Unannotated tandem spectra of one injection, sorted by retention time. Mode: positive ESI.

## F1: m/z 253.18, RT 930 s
dominant (above 30% of base peak):
235.0641
intermediate (10-30%):
206.9682, 217.0000
minor (below 10%):
109.0139, 125.0641, 127.0538, 147.0989, 152.9586, 162.9419, 167.0332, 171.1450, 175.0130, 177.0651, 179.1121, 181.0391, 189.1536, 190.9813, 193.0417, 195.1632, 196.9429, 203.1718, 209.0428, 210.1575, 211.0701, 220.9957, 223.1603, 225.0584, 236.0315

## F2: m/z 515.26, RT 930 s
dominant (above 30% of base peak):
497.0603
intermediate (10-30%):
387.0527, 451.1861, 469.1439, 471.2113, 479.1360, 497.9005
minor (below 10%):
236.1463, 257.1457, 291.1917, 329.1659, 415.1797, 433.2068, 435.1157, 439.4292, 441.1432, 453.1561, 455.1904, 457.1680, 469.7187, 474.2182, 478.3803, 480.4236, 483.2776, 487.2309, 496.2074, 498.4214, 506.3808

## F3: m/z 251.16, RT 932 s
dominant (above 30% of base peak):
233.0208
intermediate (10-30%):
205.0911
minor (below 10%):
118.9700, 125.1183, 131.0273, 133.0844, 137.1834, 145.0041, 159.0225, 161.0320, 163.0452, 165.1195, 167.1311, 173.0162, 175.0738, 177.0962, 187.0953, 188.9677, 191.2083, 193.1745, 194.9221, 207.1300, 208.9818, 215.1407, 218.9916, 220.9541, 222.9932, 233.9826

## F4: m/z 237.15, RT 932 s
dominant (above 30% of base peak):
218.9949
intermediate (10-30%):
177.0240, 181.0541, 190.9873
minor (below 10%):
107.0769, 133.1437, 135.0593, 149.1006, 153.0639, 159.1117, 163.0263, 165.0258, 167.0093, 173.1359, 175.0922, 178.1072, 178.9583, 183.0913, 193.0320, 193.9884, 195.0275, 195.9547, 198.9736, 201.0750, 209.0249, 216.9975, 220.1439, 222.2200

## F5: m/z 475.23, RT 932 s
dominant (above 30% of base peak):
457.0596
intermediate (10-30%):
411.2074, 429.1577, 439.1270, 456.1883, 458.1023
minor (below 10%):
312.9572, 339.0936, 347.2667, 374.9591, 383.3373, 393.2420, 397.0563, 403.1118, 412.2854, 413.1795, 415.2308, 420.2597, 421.0415, 428.0955, 430.2998, 431.2128, 438.0404, 439.9596, 442.4211, 443.1683, 446.3282, 447.2166

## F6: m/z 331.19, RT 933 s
dominant (above 30% of base peak):
313.1029
intermediate (10-30%):
285.1044, 295.0182
minor (below 10%):
175.1213, 201.2243, 203.0571, 217.1633, 229.0214, 231.1576, 237.0391, 239.1884, 242.9341, 249.2479, 253.1503, 255.2103, 256.9358, 267.1534, 269.1448, 271.0578, 273.1743, 275.2972, 277.2156, 286.0914, 287.1152, 289.2871, 299.3387, 301.1255, 303.1182

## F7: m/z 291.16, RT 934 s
dominant (above 30% of base peak):
273.0624
intermediate (10-30%):
245.1556, 255.0862
minor (below 10%):
149.1707, 160.9669, 163.1231, 169.1123, 173.0221, 177.0739, 199.0693, 203.1919, 205.0388, 213.1681, 215.2481, 217.0384, 221.0451, 227.2758, 229.2475, 231.1245, 233.0844, 235.1618, 237.2345, 243.1172, 247.0461, 249.1470, 259.1063, 263.0517, 274.0463

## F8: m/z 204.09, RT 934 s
dominant (above 30% of base peak):
125.9509, 185.9672
intermediate (10-30%):
138.0091, 167.9247, 176.0644
minor (below 10%):
83.9899, 122.0775, 132.9120, 144.0530, 145.1273, 158.0905, 160.0556, 160.9955, 162.1665, 163.0801, 174.1181, 187.1449, 189.0965

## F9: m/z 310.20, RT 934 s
dominant (above 30% of base peak):
292.1057, 293.0314
intermediate (10-30%):
204.0020, 264.1672, 265.2041, 266.2621, 274.1218, 282.0592
minor (below 10%):
186.1127, 196.1126, 205.9787, 208.8166, 216.1196, 218.1989, 220.0231, 226.1474, 232.2298, 236.2005, 239.9105, 249.1254, 250.2426, 252.2443, 255.0272, 256.0158, 267.1172, 281.2348, 283.3021, 291.1165

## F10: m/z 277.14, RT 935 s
dominant (above 30% of base peak):
259.0572
intermediate (10-30%):
217.0348, 231.0152, 235.0717, 241.1071, 249.1260
minor (below 10%):
167.0319, 175.0652, 177.0993, 178.9504, 181.2073, 187.1048, 189.0766, 190.9654, 195.0774, 199.1079, 203.0061, 205.1640, 207.0787, 213.0974, 215.1839, 218.9172, 220.9983, 231.9958, 233.1105, 245.0014, 246.9845, 259.9087

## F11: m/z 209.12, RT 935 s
dominant (above 30% of base peak):
149.0060, 191.0224
intermediate (10-30%):
163.0596, 167.0580, 173.1134
minor (below 10%):
94.9677, 108.9857, 121.0906, 123.0516, 125.1166, 131.0530, 133.1242, 135.0185, 136.0632, 139.0842, 147.1659, 149.9302, 151.1121, 153.1830, 158.0960, 165.0503, 166.0651, 177.0263, 180.0484, 181.1114, 192.0010, 193.9111

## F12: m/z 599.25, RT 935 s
dominant (above 30% of base peak):
581.1287
intermediate (10-30%):
563.0492, 580.3804, 582.0138
minor (below 10%):
261.2165, 331.1722, 433.5074, 443.0790, 472.1653, 472.8905, 477.3367, 496.2636, 499.2786, 513.3958, 519.3155, 521.3852, 533.2202, 537.2766, 545.3762, 546.4175, 553.2234, 554.3118, 555.2167, 556.1782, 563.9496, 567.2083, 569.3259, 570.9995

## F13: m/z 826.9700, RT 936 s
dominant (above 30% of base peak):
791.1418, 808.3022, 809.2602
intermediate (10-30%):
395.3210, 444.2790, 548.9322, 650.2315, 679.9615, 729.1693, 765.2477, 772.9590, 777.6485, 782.2789, 783.3536, 789.3885, 791.8082
minor (below 10%):
337.9507, 481.1558, 510.3030, 571.1955, 600.2214, 611.0383, 690.9904, 719.2545, 746.3215, 790.3592, 799.5871, 807.6563

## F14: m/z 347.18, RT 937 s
dominant (above 30% of base peak):
329.1122
intermediate (10-30%):
301.1941, 311.1263
minor (below 10%):
201.0834, 213.1239, 214.1445, 231.1204, 241.1135, 245.1619, 255.1276, 257.1454, 259.2331, 265.2038, 269.2539, 271.1343, 273.2416, 283.2503, 285.2304, 287.0308, 291.0910, 293.1855, 302.1840, 303.2888, 305.1273, 315.1966, 316.9143, 319.1000, 330.0376

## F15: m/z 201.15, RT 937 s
dominant (above 30% of base peak):
183.0065
intermediate (10-30%):
158.9726, 173.0553
minor (below 10%):
95.0674, 97.9530, 110.9270, 112.0694, 121.0705, 123.0068, 127.1691, 128.8631, 131.0737, 132.9587, 145.0716, 146.9950, 155.0196, 156.0335, 157.1297, 158.1899, 159.9810, 164.9994, 168.8132, 170.0281, 171.0487, 184.0051, 186.1666, 198.9868

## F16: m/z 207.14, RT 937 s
dominant (above 30% of base peak):
189.0005
intermediate (10-30%):
147.0452, 160.9321, 165.0466, 179.0735
minor (below 10%):
94.9884, 104.9698, 108.9634, 123.0118, 130.9794, 133.0241, 134.9984, 137.0588, 139.1667, 142.9077, 144.9665, 148.1667, 148.9955, 150.1006, 150.9560, 162.0232, 163.0955, 164.0703, 166.0161, 170.9459, 177.1323, 190.1214, 191.9538

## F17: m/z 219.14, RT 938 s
dominant (above 30% of base peak):
94.9078, 191.1129, 201.0267, 203.0491
intermediate (10-30%):
159.1885, 173.0995, 174.9925, 176.1318, 176.9865, 202.0342
minor (below 10%):
82.9386, 109.0819, 119.0157, 121.0944, 123.0645, 125.0072, 133.1608, 135.1314, 137.1185, 145.0506, 147.1162, 149.1118, 157.1673, 160.9439, 163.0410, 187.1848, 189.0893, 192.0627

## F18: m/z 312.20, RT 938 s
dominant (above 30% of base peak):
294.1198, 295.0974
intermediate (10-30%):
266.1080, 267.0812, 276.0368, 284.1095
minor (below 10%):
183.9655, 188.1199, 192.2457, 210.0219, 224.9682, 228.2486, 230.2258, 235.0146, 240.0849, 248.1345, 249.2095, 250.1025, 252.0901, 256.2484, 260.1901, 267.9227, 270.1035, 271.1926, 277.0457, 280.1574, 281.0023, 297.3019

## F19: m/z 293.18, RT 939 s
dominant (above 30% of base peak):
275.0402
intermediate (10-30%):
219.1003, 247.0647, 257.0858
minor (below 10%):
191.1570, 197.1584, 201.1052, 203.1501, 205.0056, 209.0732, 215.2525, 217.2240, 220.2333, 221.1587, 223.1383, 225.1120, 229.1826, 231.0817, 233.1194, 235.1400, 237.1347, 249.1452, 251.0890, 263.1024, 265.0913, 272.3005, 274.0793, 276.0303

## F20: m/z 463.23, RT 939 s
dominant (above 30% of base peak):
445.1197
intermediate (10-30%):
417.1043, 427.2188, 444.3014, 446.0717
minor (below 10%):
251.1308, 335.1531, 357.0663, 363.0952, 371.2252, 381.0503, 385.0905, 389.1270, 399.1707, 401.4133, 402.3270, 403.1547, 405.2949, 409.1150, 418.1381, 419.2454, 420.3180, 426.2607, 428.0937, 431.2506, 433.2296, 435.2850, 443.7636

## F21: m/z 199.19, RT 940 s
dominant (above 30% of base peak):
181.0619
intermediate (10-30%):
153.0327, 157.1149, 158.0602, 171.0244, 184.0375
minor (below 10%):
82.0231, 82.8932, 84.0455, 92.9928, 94.1086, 96.0084, 96.9898, 98.1300, 107.0351, 110.9745, 112.0558, 121.1330, 122.0305, 123.0737, 125.1271, 129.1073, 139.1153, 140.0156, 143.0662, 149.1350, 163.1164, 182.0937

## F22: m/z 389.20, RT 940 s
dominant (above 30% of base peak):
371.0465
intermediate (10-30%):
343.0181, 353.2376, 389.1972
minor (below 10%):
243.0356, 247.3099, 257.2105, 258.0612, 261.0952, 262.0259, 280.2777, 283.2449, 289.0067, 291.1488, 309.2530, 313.2995, 315.2491, 325.1349, 327.1938, 329.1428, 331.1561, 335.2548, 344.1266, 345.0573, 347.2684, 357.1555, 361.0895, 372.0289

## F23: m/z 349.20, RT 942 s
dominant (above 30% of base peak):
331.1271
intermediate (10-30%):
303.1129, 313.2217
minor (below 10%):
191.2310, 221.0661, 222.0284, 229.0810, 231.1204, 233.0604, 249.2510, 251.1791, 257.2513, 267.1994, 271.0452, 275.1610, 285.1540, 287.2280, 289.0882, 290.9534, 295.2315, 304.1251, 305.1835, 307.1513, 319.0967, 320.8700, 321.3921, 330.1847, 332.2341

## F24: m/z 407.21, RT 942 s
dominant (above 30% of base peak):
389.0916
intermediate (10-30%):
361.0594, 362.1808, 371.1307
minor (below 10%):
165.1271, 206.0797, 255.2505, 261.2318, 280.1692, 307.1986, 309.1858, 311.0931, 313.1792, 325.1155, 327.2123, 329.0825, 343.2568, 344.2075, 347.2161, 353.1563, 363.0780, 371.9395, 379.2477, 380.0862, 388.1625, 390.2579, 393.2477, 398.7239

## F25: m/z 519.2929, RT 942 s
dominant (above 30% of base peak):
501.0955
intermediate (10-30%):
391.0717, 483.1288, 502.0398
minor (below 10%):
255.9924, 343.1277, 351.0127, 358.1412, 369.8450, 373.2994, 409.3700, 425.0801, 427.3165, 437.0457, 439.0892, 441.2980, 445.2774, 455.2294, 456.6844, 459.2938, 463.1647, 465.2652, 473.0886, 474.0763, 475.2567, 477.7674, 489.0986, 500.3341

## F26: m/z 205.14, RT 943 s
dominant (above 30% of base peak):
86.9084, 187.0371
intermediate (10-30%):
145.0320, 163.0873, 177.0712
minor (below 10%):
121.0119, 126.0100, 126.9179, 133.0629, 135.0030, 147.0573, 149.0625, 154.8807, 159.1361, 160.1624, 161.0897, 169.0031, 190.1605

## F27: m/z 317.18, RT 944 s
dominant (above 30% of base peak):
299.1255
intermediate (10-30%):
257.1063, 271.1364, 281.1754
minor (below 10%):
173.0259, 187.1457, 189.2365, 197.0485, 199.0108, 201.0598, 205.1709, 215.0920, 217.0590, 219.0431, 229.1327, 237.2755, 239.1685, 243.1907, 244.9519, 253.1681, 255.2154, 259.2993, 261.0624, 273.0780, 275.1338, 285.2091, 289.1320, 300.0130

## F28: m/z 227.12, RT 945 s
dominant (above 30% of base peak):
209.0611
intermediate (10-30%):
185.1477, 199.0689
minor (below 10%):
108.9980, 113.0756, 139.1054, 140.8997, 144.0710, 145.1296, 149.0658, 150.9621, 155.0311, 157.1058, 163.0629, 167.0588, 167.9336, 169.0430, 170.9970, 181.0321, 182.1147, 183.0876, 191.1007, 195.1594, 200.2392, 207.2013, 209.9893, 211.8402, 217.9344

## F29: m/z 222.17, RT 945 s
dominant (above 30% of base peak):
148.0662, 204.0614, 204.9966
intermediate (10-30%):
176.1655, 180.1037, 194.1053
minor (below 10%):
88.0238, 102.0646, 116.0534, 121.9578, 125.1288, 130.0845, 134.1417, 145.0358, 147.0171, 150.9965, 154.0314, 161.1539, 162.0707, 163.0583, 164.1638, 165.9854, 174.0898, 177.1898, 178.0240, 179.1393, 185.2154, 207.0899

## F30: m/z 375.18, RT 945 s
dominant (above 30% of base peak):
357.1113
intermediate (10-30%):
329.1770, 339.1459
minor (below 10%):
216.9883, 229.0351, 235.1287, 246.9708, 269.2816, 281.1280, 285.1587, 293.2408, 295.1203, 297.1122, 301.1034, 303.2875, 311.2225, 313.2075, 315.2621, 316.3064, 317.1621, 328.1402, 330.1284, 331.0960, 343.2239, 344.8726, 347.1542, 356.0966, 358.1019

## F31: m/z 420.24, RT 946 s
dominant (above 30% of base peak):
402.2120, 403.0710
intermediate (10-30%):
374.1610, 375.0427, 384.1937
minor (below 10%):
264.9498, 293.1513, 313.3365, 317.1474, 318.0925, 321.0360, 328.1342, 337.2426, 338.1660, 338.9601, 356.0985, 357.0507, 360.3810, 366.1507, 370.3076, 376.3441, 383.3491, 384.9275, 388.2149, 389.9435, 392.1861, 401.1739, 411.1680

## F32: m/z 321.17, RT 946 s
dominant (above 30% of base peak):
303.0407
intermediate (10-30%):
275.0416, 285.0612
minor (below 10%):
192.9482, 203.1405, 207.1829, 209.2428, 213.1873, 215.2508, 219.0607, 221.1518, 229.1393, 231.0835, 233.1202, 235.1567, 243.0361, 247.1644, 249.2362, 257.1860, 259.1775, 261.0179, 263.1010, 265.1766, 267.1586, 273.0168, 277.0960, 279.1880, 293.0012

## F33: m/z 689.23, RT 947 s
dominant (above 30% of base peak):
653.1889, 670.1597, 671.1982
intermediate (10-30%):
387.0191, 625.0482, 672.0302
minor (below 10%):
380.9889, 413.3389, 455.0412, 470.4047, 521.3215, 541.8431, 543.1211, 560.4746, 561.2886, 613.4849, 627.8471, 636.0432, 641.1688, 643.1808, 644.7690, 645.4156, 646.3777, 654.1529, 661.1596, 661.8342, 680.2188, 681.0706

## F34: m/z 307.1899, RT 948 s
dominant (above 30% of base peak):
289.0645
intermediate (10-30%):
261.1368, 271.1091
minor (below 10%):
109.0428, 180.1232, 203.1029, 207.1894, 209.1077, 219.0561, 227.0061, 229.0865, 232.9767, 235.0420, 236.8822, 243.1345, 245.1448, 247.1432, 250.1429, 250.9682, 253.1254, 262.0555, 263.0644, 265.1497, 274.9826, 277.1157, 279.0269, 288.1862, 290.0650

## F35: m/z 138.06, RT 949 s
dominant (above 30% of base peak):
95.9027
intermediate (10-30%):
109.9865, 119.9174, 121.0622
minor (below 10%):
54.9419, 68.9528, 78.9741, 81.9656, 84.0000, 95.0317

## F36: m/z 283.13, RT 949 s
dominant (above 30% of base peak):
237.0388, 255.1137, 265.0659
intermediate (10-30%):
223.0012
minor (below 10%):
133.9537, 147.1185, 173.1922, 183.0267, 184.9290, 197.0008, 209.0486, 213.1552, 219.1053, 221.0226, 225.1597, 229.2244, 239.1314, 241.0966, 247.0412, 251.0721, 265.9567

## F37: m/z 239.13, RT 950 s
dominant (above 30% of base peak):
162.9826, 178.9885, 221.0565
intermediate (10-30%):
193.1144, 239.1329
minor (below 10%):
84.9375, 126.0882, 132.9575, 135.0622, 136.9938, 151.1069, 155.0360, 160.9548, 165.1766, 167.0620, 169.1720, 175.0799, 181.2216, 193.9300, 195.0714, 196.1592, 197.0899, 197.9394, 202.9902, 207.0729, 210.0318, 211.1310, 221.9708

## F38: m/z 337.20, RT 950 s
dominant (above 30% of base peak):
235.1784, 319.0995
intermediate (10-30%):
291.1047, 301.0267, 305.0511
minor (below 10%):
150.8963, 173.1195, 189.1289, 191.1457, 207.1070, 227.1051, 231.1469, 233.0363, 245.0441, 249.1214, 257.1339, 259.0450, 260.9762, 265.1130, 272.9971, 277.0912, 283.0441, 292.1624, 293.2053, 295.0650, 309.0516, 320.0278, 321.9866

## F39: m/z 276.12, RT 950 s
dominant (above 30% of base peak):
258.0732
intermediate (10-30%):
230.1704, 248.1809, 257.1186, 259.0086
minor (below 10%):
136.0296, 148.0136, 161.1363, 168.1504, 174.1399, 176.0044, 189.0518, 189.9764, 196.2214, 204.1708, 214.1856, 215.1428, 216.0600, 217.0180, 226.1079, 230.9955, 232.1246, 234.1992, 240.1041, 242.9650, 244.1165, 246.9344, 259.9007

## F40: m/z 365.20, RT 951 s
dominant (above 30% of base peak):
347.1218
intermediate (10-30%):
319.0962, 329.2621
minor (below 10%):
219.2128, 220.0482, 237.1145, 247.1057, 267.2373, 273.1495, 283.1139, 288.1298, 289.0357, 291.0276, 293.0835, 301.0949, 303.1466, 305.0838, 310.2016, 311.1318, 312.9696, 318.1935, 320.1759, 321.2079, 323.9760, 328.2879, 333.0512, 337.1403, 348.1408

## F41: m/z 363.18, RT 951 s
dominant (above 30% of base peak):
345.0454
intermediate (10-30%):
317.0824, 327.0225
minor (below 10%):
231.0463, 235.0971, 236.1851, 239.0757, 255.2564, 261.1982, 275.2578, 281.0945, 283.1699, 285.1223, 289.0734, 299.1483, 301.0002, 303.1752, 309.1885, 318.0291, 319.1695, 321.2080, 326.2193, 327.9815, 330.3389, 331.1359, 335.0424, 344.2562, 346.0411

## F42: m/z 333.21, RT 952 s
dominant (above 30% of base peak):
315.0350
intermediate (10-30%):
287.0129, 297.0911
minor (below 10%):
177.1239, 205.0542, 231.1648, 233.1733, 239.1550, 241.1764, 243.2336, 245.1495, 251.2308, 253.2847, 255.0396, 257.1989, 259.1059, 269.1994, 271.0634, 273.0965, 275.0904, 277.1022, 279.2520, 289.1351, 291.1392, 301.2206, 303.2799, 305.1029, 316.2042

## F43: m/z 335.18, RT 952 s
dominant (above 30% of base peak):
317.0836
intermediate (10-30%):
271.1156, 289.0999, 299.0777
minor (below 10%):
173.0681, 189.2034, 193.1118, 207.1590, 208.0951, 225.1838, 227.1986, 232.9912, 235.1198, 237.1413, 245.1087, 247.2023, 255.2001, 257.1368, 261.1743, 263.1067, 273.0316, 275.2199, 281.0631, 290.1007, 291.1149, 302.9943, 307.2534, 318.0880

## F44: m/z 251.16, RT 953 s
dominant (above 30% of base peak):
233.0395
intermediate (10-30%):
204.9937, 208.9992
minor (below 10%):
120.9939, 136.9844, 149.0308, 151.0545, 159.0536, 161.0238, 163.0788, 164.9524, 173.0134, 177.1364, 178.9884, 180.8642, 187.0534, 189.0568, 190.9699, 192.2104, 193.0993, 195.0574, 201.0740, 203.1490, 207.1623, 215.0103, 221.0754, 223.1772, 233.9829

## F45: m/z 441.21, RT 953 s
dominant (above 30% of base peak):
241.0601, 295.1616, 423.1067
intermediate (10-30%):
205.0180, 223.1049, 296.1391, 313.1670, 369.1215, 377.0108, 378.1919, 395.0672, 397.1491, 405.1246, 424.0317
minor (below 10%):
242.2082, 289.3058, 314.1244, 343.1961, 359.1713, 367.2052, 379.1154, 396.1541, 398.2237, 399.3820, 406.1765, 408.8712, 413.2065, 422.2482

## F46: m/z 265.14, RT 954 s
dominant (above 30% of base peak):
246.9997
intermediate (10-30%):
205.0013, 219.0526
minor (below 10%):
119.0877, 153.1322, 167.0468, 169.0639, 173.0610, 175.1872, 177.0803, 181.0728, 183.0253, 184.9657, 187.0426, 201.0860, 203.1441, 207.0307, 209.0159, 210.9798, 215.1837, 221.0485, 223.0087, 229.0760, 233.0615, 235.1163, 236.9741, 248.2207, 250.1503

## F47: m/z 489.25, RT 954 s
dominant (above 30% of base peak):
471.0779
intermediate (10-30%):
443.0666, 453.1708, 470.2275, 472.0398
minor (below 10%):
361.2611, 362.1600, 371.1869, 373.1541, 375.4282, 385.1544, 403.1589, 409.1567, 417.1066, 425.1735, 426.2629, 427.3428, 428.3134, 429.1536, 431.1443, 435.3038, 441.1870, 444.1940, 445.2462, 447.9313, 452.1664, 454.0564, 457.0741

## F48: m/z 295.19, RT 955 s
dominant (above 30% of base peak):
277.0681
intermediate (10-30%):
235.0255, 249.1154, 258.9697, 267.0882
minor (below 10%):
167.0359, 175.1210, 176.9836, 183.1705, 187.1692, 189.0261, 203.1570, 207.0951, 216.9839, 221.0262, 223.2154, 228.9612, 231.2053, 233.1799, 237.0412, 239.0664, 241.1931, 248.2482, 250.1786, 251.0794, 253.1685, 263.0927, 278.0993

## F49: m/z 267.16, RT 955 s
dominant (above 30% of base peak):
249.1098
intermediate (10-30%):
207.1059, 221.0612, 231.1003
minor (below 10%):
153.1298, 161.1040, 176.9934, 179.0093, 181.0692, 183.2329, 185.1363, 187.2041, 193.0266, 195.1836, 199.1632, 200.1108, 201.2083, 203.1783, 205.0627, 209.0506, 211.0610, 217.0675, 223.1886, 225.2395, 235.1358, 239.0265, 250.1527

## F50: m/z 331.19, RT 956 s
dominant (above 30% of base peak):
313.0604
intermediate (10-30%):
285.1157, 295.1268
minor (below 10%):
150.8883, 163.0382, 190.9181, 203.1265, 211.0904, 225.1429, 235.1447, 243.3030, 244.9717, 247.1408, 249.0501, 253.1004, 255.2603, 257.2953, 267.1955, 269.1121, 271.1895, 273.1748, 277.2686, 286.0993, 287.0542, 289.1758, 299.1476, 303.2107, 314.2557

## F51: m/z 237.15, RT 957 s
dominant (above 30% of base peak):
219.1178
intermediate (10-30%):
191.0956
minor (below 10%):
109.0839, 135.0732, 137.1166, 139.0375, 140.9813, 147.0249, 149.0013, 150.9862, 153.1623, 159.1040, 161.1244, 162.9225, 167.1096, 173.0581, 175.1664, 177.0995, 178.1554, 179.0587, 181.1468, 193.1931, 195.1356, 196.0902, 201.1030, 209.1462, 220.1868, 222.1836

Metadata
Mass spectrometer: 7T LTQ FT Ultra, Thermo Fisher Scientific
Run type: pooled QC
Method: reverse phase LC, positive ESI, FT-ICR
Data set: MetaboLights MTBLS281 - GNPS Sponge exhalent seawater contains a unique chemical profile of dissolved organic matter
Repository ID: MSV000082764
